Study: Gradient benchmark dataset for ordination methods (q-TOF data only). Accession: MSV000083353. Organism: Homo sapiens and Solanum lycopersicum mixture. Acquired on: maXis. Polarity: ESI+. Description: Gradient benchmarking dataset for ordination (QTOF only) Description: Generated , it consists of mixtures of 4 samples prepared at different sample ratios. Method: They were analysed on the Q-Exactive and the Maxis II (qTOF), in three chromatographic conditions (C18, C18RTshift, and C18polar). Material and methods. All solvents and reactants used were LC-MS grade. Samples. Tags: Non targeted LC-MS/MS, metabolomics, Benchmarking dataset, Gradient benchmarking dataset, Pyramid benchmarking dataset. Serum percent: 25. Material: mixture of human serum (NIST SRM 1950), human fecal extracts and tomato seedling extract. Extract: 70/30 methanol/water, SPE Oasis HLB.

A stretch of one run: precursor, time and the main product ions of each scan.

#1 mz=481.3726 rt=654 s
452.356   100, 451.353   93, 149.096   56, 465.334   46, 321.272   35, 399.327   33, 229.076   25, 335.250   25, 217.195   24, 117.072   24

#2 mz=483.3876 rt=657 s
483.381   100, 481.361   20, 321.277   8, 451.351   4, 163.150   3, 465.376   3, 456.278   2, 170.983   2, 466.367   2, 480.331   2, 481.284   2

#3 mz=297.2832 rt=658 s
121.101   100, 107.084   99, 135.115   85, 95.084   68, 93.069   65, 247.242   54, 109.099   50, 149.132   46, 97.063   44, 265.252   34, 97.099   31, 111.080   31, 81.069   28, 91.053   25, 177.161   24, 163.148   23, 122.104   23, 153.127   22, 125.095   19, 111.113   16, 123.116   15, 191.180   14, 139.112   11, 77.038   10, 205.194   10, 83.048   10, 79.053   10, 195.175   9

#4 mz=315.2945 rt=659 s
135.116   100, 121.100   56, 149.132   53, 95.084   51, 247.241   49, 93.069   48, 109.100   44, 205.194   37, 191.180   34, 107.086   34, 163.147   30, 97.064   30, 177.163   23, 265.250   23, 81.069   21, 97.100   20, 123.114   18, 111.080   15, 150.137   13, 136.117   10, 91.052   10, 153.125   9, 139.110   9, 181.160   9, 111.119   9, 79.052   8, 167.141   7, 273.127   7

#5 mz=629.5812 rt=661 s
297.278   100, 265.252   95, 247.242   90, 298.281   24, 266.255   20, 135.116   19, 149.133   18, 248.245   16, 163.148   14, 177.163   11, 121.100   10, 111.116   10, 153.126   9, 181.158   9, 195.174   9, 139.112   8, 191.179   7, 125.095   7, 167.144   7, 109.100   7, 97.100   6, 337.205   6, 95.085   6, 165.164   5, 205.196   5, 213.185   4, 107.084   4, 143.106   4

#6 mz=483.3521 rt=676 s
483.346   100, 465.337   35, 466.333   10, 481.357   7, 121.100   6, 335.253   6, 467.331   5, 277.180   4, 165.039   4, 203.071   4, 135.043   4, 335.230   4, 273.245   4, 351.215   4

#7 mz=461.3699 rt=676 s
149.095   100, 165.090   14, 150.099   14, 205.123   4, 177.093   4, 163.116   3, 191.102   2, 121.098   2, 164.085   2, 203.107   2, 173.136   1, 111.117   1, 109.099   1, 189.128   1, 231.145   1, 203.143   1

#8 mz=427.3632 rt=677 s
165.090   100, 191.105   25, 205.122   20, 177.090   19, 149.096   18, 203.108   12, 163.111   12, 189.090   10, 166.094   9, 137.094   8, 219.137   7, 204.113   6, 233.154   6, 151.075   6, 175.113   5, 109.098   5, 179.105   5, 119.081   4, 187.110   4, 190.097   4, 231.141   4, 206.125   4, 135.115   4, 189.127   4, 150.099   4, 201.129   4, 162.065   4, 173.096   4

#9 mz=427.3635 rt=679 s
165.091   100, 205.122   22, 191.107   18, 177.090   17, 149.096   17, 203.106   14, 166.094   12, 163.111   11, 219.138   8, 137.096   7, 175.111   7, 189.090   6, 231.137   5, 203.141   5, 187.110   4, 189.126   4, 201.127   4, 177.127   4, 206.125   3, 190.098   3, 233.154   3, 217.121   3, 135.078   3, 109.099   3, 151.075   3, 173.097   3, 192.111   3, 215.142   2

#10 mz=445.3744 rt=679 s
165.090   100, 205.122   23, 191.106   18, 177.090   16, 149.095   16, 203.106   13, 166.093   10, 163.111   8, 219.136   6, 175.111   6, 189.091   6, 231.138   5, 427.355   5, 217.123   4, 206.125   4, 203.143   4, 201.127   4, 150.098   3, 137.095   3, 179.105   3, 139.072   3, 189.130   3, 187.113   3, 177.126   3, 233.152   3, 199.110   3, 204.112   2, 190.097   2

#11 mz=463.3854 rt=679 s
165.090   100, 205.122   23, 177.090   16, 191.106   16, 203.106   13, 149.095   13, 427.356   13, 166.094   10, 219.137   8, 163.111   8, 231.138   8, 175.111   6, 189.126   5, 189.090   5, 217.122   5, 203.142   4, 201.128   4, 428.359   4, 206.125   4, 233.153   3, 137.096   3, 345.277   3, 289.216   3, 245.153   3, 187.111   3, 192.112   2, 275.199   2, 179.107   2

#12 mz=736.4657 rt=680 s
308.090   100, 179.048   71, 165.091   56, 233.059   26, 162.021   21, 309.094   12, 166.092   7, 310.088   6, 245.062   6, 181.047   5, 180.050   4, 428.363   4, 189.031   4, 429.367   3, 291.064   3, 205.119   3, 142.029   2, 605.405   2, 292.066   2, 163.023   2, 184.075   2, 290.081   2, 485.367   2, 130.050   2, 205.065   2, 144.012   2, 235.044   1, 170.026   1

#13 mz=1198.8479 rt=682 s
308.091   100, 179.047   20, 165.091   12, 309.095   10, 310.085   7, 485.356   6, 737.463   4, 233.059   4, 218.104   3, 486.372   3, 736.483   3, 139.146   3, 162.022   2

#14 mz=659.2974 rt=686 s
659.288   100, 335.253   6, 345.209   4, 189.161   3, 405.188   3, 203.106   3, 603.452   3, 123.117   3, 199.111   3, 235.239   3, 360.098   2, 536.428   2

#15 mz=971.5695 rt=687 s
335.255   100, 659.288   28, 336.259   18, 660.289   11, 337.272   3

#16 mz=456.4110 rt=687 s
165.090   100, 456.405   62, 205.118   17, 85.026   13, 397.338   12, 149.095   11, 188.069   10, 203.099   8, 109.102   8, 121.105   7, 144.100   7, 123.118   7, 107.086   7, 256.263   6, 440.309   6, 372.357   6, 149.131   6, 150.097   5

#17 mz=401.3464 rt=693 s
137.059   100, 177.090   46, 163.077   14, 191.108   14, 133.974   9, 138.064   8, 115.963   8, 117.959   8, 169.019   6, 247.930   5, 178.094   5, 205.122   5, 399.370   5, 375.953   5, 233.044   4, 395.965   4, 183.031   4, 184.987   4, 373.970   4, 117.069   4, 247.061   4, 121.063   3, 151.982   3, 151.078   3, 151.957   3, 197.129   3, 245.035   3, 311.954   3

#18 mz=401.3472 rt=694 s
137.059   100, 177.090   36, 191.106   14, 163.076   10, 138.063   9, 109.064   7, 178.095   4, 151.074   3, 149.095   3, 121.065   3, 135.080   2, 192.113   1, 164.076   1, 139.061   1, 205.123   1

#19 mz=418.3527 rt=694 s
177.091   100, 400.334   82, 137.059   78, 138.067   26, 401.334   24, 136.051   22, 150.065   12, 175.074   11, 178.095   9, 163.074   8, 161.061   7, 191.107   5, 192.112   4, 139.067   4, 109.098   4, 161.132   4, 159.076   3, 217.125   3, 108.058   3, 204.116   3, 123.113   3, 109.064   3, 165.089   3, 313.206   2, 255.211   2, 149.058   2, 164.112   2, 189.091   2

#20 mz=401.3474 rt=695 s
137.059   100, 177.091   32, 191.106   12, 163.074   11, 138.062   8, 109.064   5, 151.075   3, 178.094   3, 149.096   3, 121.063   2, 192.109   1, 135.079   1

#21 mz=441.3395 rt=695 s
158.034   100, 305.281   78, 306.283   21, 160.047   17, 199.070   16, 159.036   14, 307.291   5, 176.043   5, 213.086   3, 177.046   3, 423.316   3, 422.318   3, 229.197   3, 107.086   2, 191.109   2, 135.118   2, 283.168   2

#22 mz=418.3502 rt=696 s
177.090   100, 400.333   80, 137.059   72, 138.066   30, 136.051   25, 401.336   21, 150.067   13, 175.076   10, 178.094   10, 191.107   8, 163.075   7, 161.060   6, 192.113   6, 109.099   4, 217.122   4, 123.116   4, 149.058   3, 402.339   3, 189.088   3, 151.072   3, 139.068   3, 262.193   3, 109.062   2, 121.062   2, 108.056   2, 149.096   2, 95.083   2, 206.129   2

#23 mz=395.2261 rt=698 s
174.990   100, 189.005   95, 185.012   38, 177.001   36, 176.987   35, 130.998   30, 145.013   27, 173.010   25, 158.996   23, 170.995   22, 116.971   22, 143.000   22, 199.029   19, 148.962   19, 191.015   19, 203.019   18, 187.004   16, 171.030   16, 187.027   16, 169.033   15, 181.053   15, 167.035   15, 217.038   14, 140.984   14, 331.176   13, 213.040   12, 175.992   12, 157.016   12

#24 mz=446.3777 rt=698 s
165.090   100, 149.094   16, 205.121   14, 177.090   13, 191.105   12, 163.112   12, 166.094   10, 167.072   8, 151.074   7, 331.214   7, 219.137   6, 137.094   6, 203.104   5, 175.109   5, 189.087   5, 313.206   4, 199.111   4, 217.118   4, 179.106   3, 178.093   3, 231.139   3, 190.095   3, 109.101   3, 159.117   3, 245.153   3, 201.124   3, 123.117   3, 121.102   3

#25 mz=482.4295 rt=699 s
319.261   100, 187.037   87, 85.028   71, 202.055   70, 317.252   45, 144.095   44, 209.125   43, 480.338   42, 467.346   41, 283.198   40, 320.266   38, 468.389   35, 139.115   34, 195.133   33, 229.075   33, 203.064   32, 95.087   31

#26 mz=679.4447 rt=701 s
251.068   100, 165.090   82, 122.025   31, 234.043   20, 130.048   16, 508.500   12, 485.375   11, 166.094   9, 252.074   9, 679.449   8, 429.369   7, 513.354   7, 109.100   7, 253.064   7, 425.027   6, 254.057   5, 365.133   5, 483.681   5

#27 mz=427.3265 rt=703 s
151.075   100, 191.106   61, 165.092   29, 152.077   19, 191.182   18, 135.117   17, 109.100   13, 192.111   10, 149.093   9, 161.128   9, 203.107   9, 145.100   8, 149.130   7, 135.081   7, 221.117   6, 205.122   6, 222.117   6, 193.118   6, 119.087   6, 147.112   5, 95.085   5, 175.125   5, 107.082   5, 123.116   5, 151.143   5, 173.128   5, 189.165   5, 163.079   4

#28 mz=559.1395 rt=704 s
301.055   100, 109.097   84, 357.071   61, 105.061   59, 252.969   59, 302.062   57, 356.065   57, 123.077   56, 242.853   55, 205.155   53, 175.155   53, 287.002   53, 224.065   52, 341.154   52, 299.059   49, 472.748   49, 374.329   48

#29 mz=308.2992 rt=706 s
308.295   100, 252.231   28, 253.233   11, 154.122   10, 184.198   9, 98.058   9, 95.085   9, 168.137   7, 235.199   6, 182.157   6, 107.079   6, 109.101   5, 96.078   5, 159.119   5, 137.096   5, 218.865   5, 123.061   5, 220.879   5, 200.864   4, 109.058   4, 97.101   4, 140.105   3, 238.214   3, 306.271   3

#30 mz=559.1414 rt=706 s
299.062   100, 227.041   90, 300.062   90, 357.070   84, 223.064   79, 301.064   75, 225.041   73, 224.065   67, 226.047   54, 356.077   48, 121.102   45, 286.013   45, 287.009   40, 305.028   39, 229.016   36, 359.069   35, 373.104   35, 285.031   35, 285.007   30, 297.102   29, 288.003   27, 226.022   27

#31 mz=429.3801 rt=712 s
149.095   100, 165.088   29, 151.073   14, 120.081   12, 150.100   10, 203.099   4, 192.110   4, 133.097   4, 149.132   3, 427.297   3, 189.125   3, 427.345   3, 165.170   3, 207.100   3, 411.361   3, 219.140   2, 349.146   2

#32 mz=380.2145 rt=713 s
189.005   100, 174.991   76, 203.019   54, 185.012   47, 199.028   45, 191.001   43, 153.020   37, 143.000   30, 131.001   30, 149.009   27, 167.033   27, 157.014   24, 170.994   22, 205.015   22, 181.048   21, 213.040   21, 176.985   19, 183.029   17, 140.983   17, 187.002   16, 145.018   14, 217.038   14, 190.009   13, 169.018   13, 201.018   12, 221.086   12, 339.185   11, 193.055   11

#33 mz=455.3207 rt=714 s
173.020   100, 174.026   9, 256.260   4, 227.201   3, 165.088   3, 439.320   3, 119.083   3, 159.114   2, 175.041   2, 453.329   2, 203.101   2, 184.063   2, 306.292   2

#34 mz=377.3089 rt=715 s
189.006   100, 185.012   84, 174.990   65, 199.025   40, 203.021   37, 116.984   29, 131.000   28, 195.065   26, 167.035   24, 157.013   21, 169.015   19, 145.018   18, 153.019   18, 143.000   16, 170.994   15, 377.304   13, 239.058   13, 149.008   12, 161.015   12, 156.983   11, 140.985   10, 223.093   10, 183.029   10, 217.044   10, 181.052   9, 193.050   9, 155.000   9, 213.046   9

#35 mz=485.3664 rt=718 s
203.068   100, 483.367   74, 319.259   71, 482.356   63, 202.059   41, 339.218   37, 468.368   29, 320.262   28, 279.114   26, 340.222   25, 357.235   24, 483.266   24, 233.092   23, 245.149   23, 201.014   21, 189.130   21, 155.987   21, 263.167   20, 121.102   19, 201.057   19, 467.347   19

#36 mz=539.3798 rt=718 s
395.254   100, 539.372   39, 396.257   35, 256.262   18, 284.292   11, 536.271   8, 537.411   8, 311.300   8, 283.260   7, 537.280   7, 397.254   6, 282.272   5, 399.184   4, 273.038   3, 470.416   3, 311.220   3, 391.315   3, 537.350   3, 303.028   3, 400.193   3, 312.301   3, 239.045   3, 357.071   3, 137.134   3, 335.295   3, 191.070   3, 282.055   3, 377.303   3

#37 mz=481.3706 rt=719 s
481.366   100, 319.266   7, 479.350   5, 280.941   5, 85.026   5, 209.879   4, 182.994   4, 224.917   4, 186.988   4, 223.032   4, 298.976   3, 308.898   3, 296.946   3, 173.002   3, 352.994   3, 242.901   3, 129.990   3, 273.939   3, 226.923   3, 189.960   3, 211.872   3, 212.872   3, 359.014   3, 121.104   3, 267.071   3, 258.946   3, 153.989   3, 142.981   3

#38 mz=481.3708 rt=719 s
481.367   100, 479.350   6, 294.948   5, 211.892   5, 140.986   4, 165.089   4, 153.991   4, 318.242   4, 229.902   4, 226.910   3, 321.205   3, 209.880   3, 427.009   3, 248.041   3, 262.913   3, 342.963   3, 421.329   3, 180.008   3, 169.015   3, 359.026   3, 331.919   3, 346.997   3, 405.960   3, 177.096   3, 227.105   3, 284.930   3

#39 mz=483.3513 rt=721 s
481.359   100, 339.217   19, 228.240   17, 283.261   15, 227.107   12, 272.905   12, 225.076   12, 159.977   11, 175.061   11, 481.270   11, 83.090   10, 87.961   10, 395.004   9

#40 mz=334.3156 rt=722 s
109.101   100, 151.110   63, 166.122   41, 95.083   40, 154.122   39, 107.085   34, 163.113   28, 98.059   27, 261.223   27, 93.072   26, 135.118   26, 196.178   24, 219.209   22, 180.144   22, 222.188   21, 236.882   20, 145.100   20, 138.125   19, 168.133   19, 182.155   18, 194.151   18, 98.105   18, 84.072   17, 91.053   16, 107.049   16, 260.237   16, 224.200   15, 136.114   14

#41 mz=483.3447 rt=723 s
481.366   100, 483.342   42, 223.091   8, 278.927   7, 314.986   6, 121.102   5, 209.872   5, 339.227   5

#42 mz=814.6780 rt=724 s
481.365   100, 482.373   35, 184.074   11, 483.364   9, 485.356   4, 233.157   2, 204.089   2, 227.100   2, 515.360   2, 356.286   2, 811.580   2, 119.088   2, 486.370   2

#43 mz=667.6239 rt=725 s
334.311   100, 335.313   18, 622.032   18, 665.454   5, 177.053   5, 304.264   5, 261.227   4, 131.069   4, 269.108   3, 121.100   3, 345.236   3, 219.096   3, 250.180   3, 360.266   3, 665.397   3

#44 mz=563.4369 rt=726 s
265.252   100, 247.242   62, 311.220   37, 563.429   32, 135.115   30, 121.099   30, 529.499   21, 163.148   19, 125.092   18, 95.084   17, 167.142   17, 177.161   16, 181.157   15, 109.100   15, 107.087   14, 561.416   14, 195.173   13, 149.127   12, 153.125   9, 97.098   9, 339.254   9, 139.111   9, 209.192   8, 111.115   8, 309.204   8, 191.175   8, 312.214   8, 266.254   7

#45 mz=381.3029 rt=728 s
189.006   100, 174.989   81, 185.009   64, 199.028   39, 203.022   38, 176.984   35, 381.298   35, 191.001   30, 142.997   27, 140.984   25, 217.033   24, 153.020   23, 116.985   23, 157.016   22, 199.004   22, 170.994   21, 213.042   21, 130.998   21, 181.053   19, 171.030   17, 149.007   16, 183.031   16, 205.016   16, 201.027   15, 190.004   15, 211.024   15, 253.074   14, 167.034   14

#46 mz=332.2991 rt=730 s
98.060   100, 124.077   73, 140.105   52, 219.876   50, 304.301   48, 91.052   43, 109.105   42, 93.071   41, 152.108   37, 165.116   34, 133.088   32, 81.071   32, 208.168   30, 97.102   29, 218.865   28, 107.090   28, 145.098   28, 107.051   27, 197.174   27

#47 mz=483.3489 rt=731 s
227.104   100, 483.344   71, 481.362   29, 319.258   20, 212.077   9, 228.105   8, 359.241   7, 245.110   7, 320.266   6, 279.218   5, 445.279   4, 133.988   4, 165.163   4, 322.261   4, 123.080   3, 149.053   3, 228.234   3

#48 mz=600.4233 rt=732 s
221.153   100, 165.089   43, 203.139   34, 340.237   20, 440.293   19, 247.171   18, 183.117   17, 287.196   17, 145.100   16, 274.195   16, 325.209   15, 163.109   14, 365.247   14, 313.218   14, 222.156   13, 181.125   13, 352.237   12, 207.138   12, 161.098   11, 271.165   11, 157.101   11, 133.098   11, 239.182   11, 312.204   10, 520.354   10, 171.115   10, 341.245   10, 159.083   10

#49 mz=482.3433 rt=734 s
482.337   100, 319.260   43, 320.263   17, 186.066   13, 227.102   11, 187.072   7, 205.081   5, 479.354   3, 480.352   3, 229.911   2, 187.021   2, 153.984   2, 321.268   2, 207.036   2, 161.047   2, 359.240   2

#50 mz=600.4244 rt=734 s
221.154   100, 165.090   59, 203.142   28, 340.239   17, 247.168   17, 222.157   13, 287.200   12, 440.290   11, 157.100   11, 145.101   11, 313.215   10, 147.079   10, 325.217   10, 427.285   10, 151.073   9, 352.240   9, 299.199   9, 185.132   9, 163.111   9, 181.121   8, 365.248   8, 183.116   8, 211.149   8, 133.101   8, 119.085   8, 159.115   8, 274.194   8, 207.136   7

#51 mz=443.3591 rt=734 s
165.090   100, 149.096   28, 189.124   13, 205.125   13, 166.096   11, 137.097   10, 135.080   10, 135.116   7, 109.091   5, 145.101   5, 190.128   5, 133.103   4, 397.356   4, 95.082   4, 177.089   4, 401.335   4, 147.117   4, 297.268   4, 109.061   4, 110.105   4, 382.311   3
